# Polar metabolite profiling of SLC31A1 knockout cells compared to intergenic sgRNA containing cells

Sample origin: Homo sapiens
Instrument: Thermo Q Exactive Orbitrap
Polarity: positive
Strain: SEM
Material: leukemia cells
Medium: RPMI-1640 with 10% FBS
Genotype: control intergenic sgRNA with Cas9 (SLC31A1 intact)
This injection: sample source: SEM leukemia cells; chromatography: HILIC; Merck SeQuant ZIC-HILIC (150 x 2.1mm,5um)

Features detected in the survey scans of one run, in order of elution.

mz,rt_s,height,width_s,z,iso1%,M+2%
173.044,190,2.5e5,23,-,-,-
162.102,190,2.3e5,8,-,-,-
200.055,192,1.9e6,13,1,9,-
344.097,192,9.2e5,17,1,15,-
252.086,192,6.2e5,25,-,-,-
202.107,192,5.9e5,25,-,-,-
152.107,192,5.7e5,18,-,-,-
246.097,192,5.6e5,22,-,-,-
148.097,192,4.2e5,12,-,-,-
210.110,192,3.4e5,20,-,-,-
189.076,192,3.4e5,16,-,-,-
179.092,192,2.7e5,10,-,-,-
313.102,192,2.7e5,22,-,-,-
385.168,192,2.2e5,32,-,-,-
124.112,193,1.9e6,16,1,11,-
153.091,193,8.0e5,20,-,-,-
224.055,193,7.1e5,18,-,-,-
177.077,193,3.9e5,13,-,-,-
327.118,193,2.9e5,29,-,-,-
253.082,193,2.9e5,18,-,-,-
119.090,193,2.7e5,130,-,-,-
128.071,194,8.9e5,21,-,-,-
136.087,194,5.8e5,20,-,-,-
135.080,194,4.6e5,18,-,-,-
194.092,194,4.6e5,21,-,-,-
210.040,194,3.5e5,15,-,-,-
189.087,194,3.0e5,40,-,-,-
184.080,194,2.6e5,18,-,-,-
261.060,194,2.5e5,26,-,-,-
299.075,194,2.2e5,33,-,-,-
269.113,195,1.2e6,37,-,-,-
108.044,195,6.8e5,13,-,-,-
248.113,195,6.6e5,17,-,-,-
184.108,195,5.6e5,16,-,-,-
211.108,195,4.9e5,16,-,-,-
172.054,195,4.6e5,12,-,-,-
271.092,195,4.5e5,21,-,-,-
80.049,195,2.8e5,12,-,-,-
242.066,196,9.3e5,16,-,-,-
114.068,196,3.4e5,10,-,-,-
